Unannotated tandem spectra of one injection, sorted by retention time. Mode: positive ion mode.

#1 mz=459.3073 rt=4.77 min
[130.0648, 2.3%]
[147.1142, 1.9%]
[162.1127, 2.1%]
[168.0985, 3.5%]
[229.1145, 1.9%]
[315.1374, 2.0%]
[333.1425, 2.0%]
[427.3787, 2.5%]
[457.2155, 1.9%]
[459.3062, 100.0%]

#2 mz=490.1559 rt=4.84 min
[166.0752, 8.7%]
[201.0442, 100.0%]
[202.0469, 13.3%]
[203.0414, 31.2%]
[212.1366, 4.4%]
[359.1509, 34.9%]
[360.1538, 8.0%]
[361.1482, 9.8%]
[490.1539, 4.3%]

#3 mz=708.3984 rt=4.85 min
[180.0993, 26.0%]
[290.1003, 28.8%]
[439.1839, 25.8%]
[455.1828, 21.8%]
[457.1952, 26.6%]
[470.2646, 62.0%]
[471.2739, 19.3%]
[564.2695, 21.9%]
[580.2602, 41.2%]
[582.2798, 81.4%]
[583.2787, 23.9%]
[595.3480, 100.0%]
[596.3503, 47.6%]
[705.3496, 21.0%]

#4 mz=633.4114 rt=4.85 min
[200.1273, 9.5%]
[202.0801, 10.0%]
[218.1349, 6.7%]
[228.1208, 10.1%]
[246.1304, 22.4%]
[327.1275, 18.9%]
[388.2830, 100.0%]
[389.2871, 28.3%]
[390.2863, 12.9%]
[394.2681, 11.4%]
[454.2950, 10.7%]
[543.3794, 46.2%]
[544.3780, 19.3%]
[633.4067, 17.1%]

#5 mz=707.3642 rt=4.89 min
[290.1013, 13.3%]
[345.1804, 15.0%]
[439.1841, 15.5%]
[457.2001, 17.8%]
[458.2039, 10.8%]
[470.2632, 41.2%]
[471.2639, 14.4%]
[564.2722, 16.7%]
[580.2680, 15.3%]
[582.2800, 41.0%]
[583.2866, 12.6%]
[595.3483, 73.7%]
[596.3526, 28.5%]
[707.3651, 100.0%]

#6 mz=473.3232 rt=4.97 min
[121.0990, 1.3%]
[133.0977, 2.3%]
[142.9354, 6.2%]
[180.0976, 2.2%]
[250.1788, 1.3%]
[454.2927, 2.9%]
[471.3086, 10.1%]
[473.3224, 100.0%]

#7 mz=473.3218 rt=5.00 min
[105.0695, 3.1%]
[124.0765, 2.6%]
[138.0933, 2.3%]
[142.9357, 9.5%]
[168.0985, 2.6%]
[180.0996, 2.5%]
[207.1691, 2.6%]
[227.1793, 2.7%]
[229.1929, 2.6%]
[383.1303, 2.3%]
[454.2875, 3.3%]
[471.3136, 10.5%]
[473.3219, 100.0%]

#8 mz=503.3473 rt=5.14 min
[255.1847, 6.4%]
[425.3181, 4.7%]
[449.3095, 4.6%]
[467.3266, 54.7%]
[468.3305, 20.1%]
[469.3302, 4.5%]
[485.3376, 69.1%]
[486.3388, 24.6%]
[487.3461, 4.8%]
[503.3475, 100.0%]

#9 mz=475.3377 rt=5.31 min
[95.0840, 1.9%]
[159.1120, 1.2%]
[180.0989, 2.5%]
[187.1451, 1.7%]
[413.2308, 1.7%]
[431.2440, 1.7%]
[449.2575, 1.3%]
[472.3063, 1.5%]
[473.3201, 22.5%]
[475.3383, 100.0%]

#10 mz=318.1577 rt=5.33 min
[120.0793, 8.8%]
[121.0856, 9.4%]
[138.0894, 9.5%]
[180.0997, 100.0%]
[181.1030, 9.8%]
[188.0345, 7.9%]
[204.0314, 7.7%]
[206.0461, 65.1%]
[207.0501, 9.7%]
[218.1888, 7.9%]
[222.0435, 5.1%]
[224.0567, 31.2%]
[242.0672, 15.2%]

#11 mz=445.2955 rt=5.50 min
[93.0714, 5.9%]
[107.0804, 6.3%]
[177.1286, 8.4%]
[187.1461, 11.6%]
[225.1633, 7.1%]
[269.1873, 7.1%]
[289.2104, 8.6%]
[363.2627, 7.3%]
[381.2811, 5.9%]
[399.2862, 10.7%]
[424.3062, 8.3%]
[425.3187, 9.3%]
[442.3133, 43.9%]
[443.3225, 100.0%]

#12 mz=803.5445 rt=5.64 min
[411.2495, 100.0%]
[412.2529, 72.0%]
[413.2605, 26.3%]
[414.2665, 5.6%]

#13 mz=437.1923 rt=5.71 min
[109.1014, 3.4%]
[147.1168, 4.4%]
[189.1640, 3.5%]
[215.1787, 4.1%]
[227.1781, 3.7%]
[271.2068, 3.8%]
[337.2553, 3.4%]
[399.3291, 4.2%]
[400.3294, 3.3%]
[417.2394, 8.2%]
[419.2373, 6.4%]
[420.2388, 3.3%]
[435.2482, 48.4%]
[437.1932, 100.0%]

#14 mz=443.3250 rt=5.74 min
[341.2468, 4.4%]
[425.3145, 100.0%]
[426.3198, 26.5%]
[427.3251, 7.1%]
[443.3259, 93.8%]

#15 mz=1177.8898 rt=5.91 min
[339.2670, 8.5%]
[357.2780, 100.0%]
[358.2810, 36.1%]
[359.2839, 4.5%]
[375.2882, 26.0%]
[376.2916, 6.7%]
[767.5829, 4.3%]
[785.5939, 21.8%]
[786.5972, 11.4%]

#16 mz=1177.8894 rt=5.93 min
[339.2675, 6.0%]
[355.2614, 4.7%]
[357.2772, 100.0%]
[358.2811, 28.6%]
[373.2721, 6.1%]
[375.2877, 15.3%]
[785.5916, 6.7%]

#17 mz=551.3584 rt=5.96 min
[136.1088, 23.9%]
[180.0992, 100.0%]
[181.1036, 20.3%]
[259.1778, 26.6%]
[300.1807, 5.1%]
[305.1870, 5.0%]
[353.1740, 4.1%]
[426.2694, 4.4%]
[437.2618, 5.1%]
[495.3115, 4.0%]
[548.3701, 5.4%]

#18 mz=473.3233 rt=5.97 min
[109.1001, 1.3%]
[121.0976, 1.3%]
[177.1604, 1.3%]
[397.3063, 1.3%]
[471.3052, 18.8%]
[473.3225, 100.0%]

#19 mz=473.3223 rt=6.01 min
[397.3146, 1.6%]
[471.3062, 31.9%]
[473.3220, 100.0%]

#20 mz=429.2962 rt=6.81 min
[107.0852, 2.7%]
[121.0978, 1.7%]
[149.0937, 5.6%]
[255.2045, 1.7%]
[395.2258, 2.3%]
[427.3302, 18.6%]
[429.2965, 100.0%]

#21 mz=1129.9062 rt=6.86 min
[195.1354, 4.1%]
[223.1661, 5.5%]
[323.2733, 5.2%]
[341.2822, 14.5%]
[359.2928, 100.0%]
[360.2968, 26.6%]

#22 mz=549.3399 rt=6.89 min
[180.0992, 19.1%]
[229.1698, 4.8%]
[257.1630, 100.0%]
[258.1661, 23.0%]

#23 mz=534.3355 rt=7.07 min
[531.3566, 4.8%]
[534.3377, 100.0%]

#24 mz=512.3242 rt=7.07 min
[512.3226, 100.0%]

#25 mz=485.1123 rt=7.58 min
[128.9522, 7.7%]
[225.0572, 6.2%]
[226.0390, 7.6%]
[263.0447, 10.6%]
[319.1086, 42.2%]
[375.1718, 40.6%]
[482.3968, 10.7%]
[483.4023, 7.0%]
[485.1117, 100.0%]

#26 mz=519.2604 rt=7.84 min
[164.9183, 3.8%]
[251.0454, 3.4%]
[307.1069, 10.3%]
[363.1727, 15.6%]
[364.1698, 3.9%]
[519.2622, 100.0%]

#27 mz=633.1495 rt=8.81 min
[184.8835, 2.6%]
[223.0650, 4.5%]
[224.0617, 2.3%]
[225.0596, 4.3%]
[285.0109, 3.3%]
[286.0063, 3.5%]
[287.0033, 2.9%]
[333.1184, 2.9%]
[355.0688, 4.0%]
[356.0707, 5.0%]
[357.0637, 8.4%]
[358.0678, 2.7%]
[373.0966, 2.7%]
[633.1495, 100.0%]

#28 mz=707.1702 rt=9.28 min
[184.8875, 2.2%]
[223.0615, 1.5%]
[299.0607, 1.5%]
[355.0689, 2.7%]
[356.0694, 1.7%]
[357.0707, 2.8%]
[358.0631, 2.1%]
[361.0161, 2.6%]
[707.1698, 100.0%]

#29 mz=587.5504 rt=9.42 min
[184.8864, 8.3%]
[242.8466, 4.8%]
[294.0527, 4.1%]
[301.1584, 4.1%]
[558.0289, 3.1%]
[587.5471, 100.0%]

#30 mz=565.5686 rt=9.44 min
[281.2931, 16.7%]
[282.2780, 100.0%]
[283.2806, 23.4%]
[299.3035, 23.2%]
[309.3252, 15.4%]
[310.3096, 94.4%]
[311.3115, 18.1%]
[327.3333, 20.0%]
[328.3389, 5.7%]
[565.5684, 13.3%]

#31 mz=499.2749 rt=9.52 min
[82.9431, 4.8%]
[184.8855, 12.2%]
[242.8446, 5.2%]
[497.2859, 6.6%]
[499.2737, 100.0%]

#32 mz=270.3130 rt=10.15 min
[100.1124, 4.4%]
[148.0839, 4.3%]
[158.1891, 4.9%]
[186.2207, 34.5%]
[187.2206, 6.4%]
[254.2479, 4.9%]
[270.3151, 100.0%]

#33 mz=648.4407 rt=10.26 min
[80.9453, 4.9%]
[90.9747, 4.9%]
[184.8842, 4.8%]
[206.8923, 5.8%]
[216.9204, 8.4%]
[218.9151, 5.1%]
[648.4394, 100.0%]

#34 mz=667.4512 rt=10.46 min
[158.9619, 11.2%]
[184.8887, 4.4%]
[226.9505, 8.3%]
[351.2246, 5.1%]
[667.4509, 100.0%]

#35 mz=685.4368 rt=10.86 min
[80.9457, 0.7%]
[216.9222, 2.5%]
[685.4368, 100.0%]

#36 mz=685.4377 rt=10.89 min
[685.4375, 100.0%]

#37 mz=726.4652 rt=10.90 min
[685.4381, 100.0%]
[686.4421, 48.0%]
[687.4455, 10.5%]

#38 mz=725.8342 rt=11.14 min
[80.9479, 3.8%]
[90.9746, 5.1%]
[132.9862, 2.9%]
[158.9629, 10.0%]
[216.9223, 13.8%]
[218.9174, 4.7%]
[226.9513, 8.3%]
[685.4371, 28.3%]
[686.4447, 33.2%]
[724.2520, 3.5%]
[725.8284, 100.0%]

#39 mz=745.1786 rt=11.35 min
[90.9740, 4.2%]
[158.9636, 3.7%]
[200.9474, 4.5%]
[216.9213, 8.8%]
[226.9496, 9.3%]
[559.5350, 3.9%]
[560.5205, 4.7%]
[743.5013, 4.5%]
[745.1799, 100.0%]

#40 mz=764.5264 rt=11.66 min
[158.9619, 9.0%]
[226.9497, 19.4%]
[362.9359, 3.8%]
[764.5267, 100.0%]

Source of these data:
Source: Homo sapiens
Instrument: maXis
Preparation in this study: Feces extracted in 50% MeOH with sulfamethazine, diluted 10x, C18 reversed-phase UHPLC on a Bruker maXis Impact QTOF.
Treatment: no buffer
Clinical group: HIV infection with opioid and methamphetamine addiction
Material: feces
Method: C18 RP-UHPLC, Bruker maXis Impact
Extract: 50% methanol
Study: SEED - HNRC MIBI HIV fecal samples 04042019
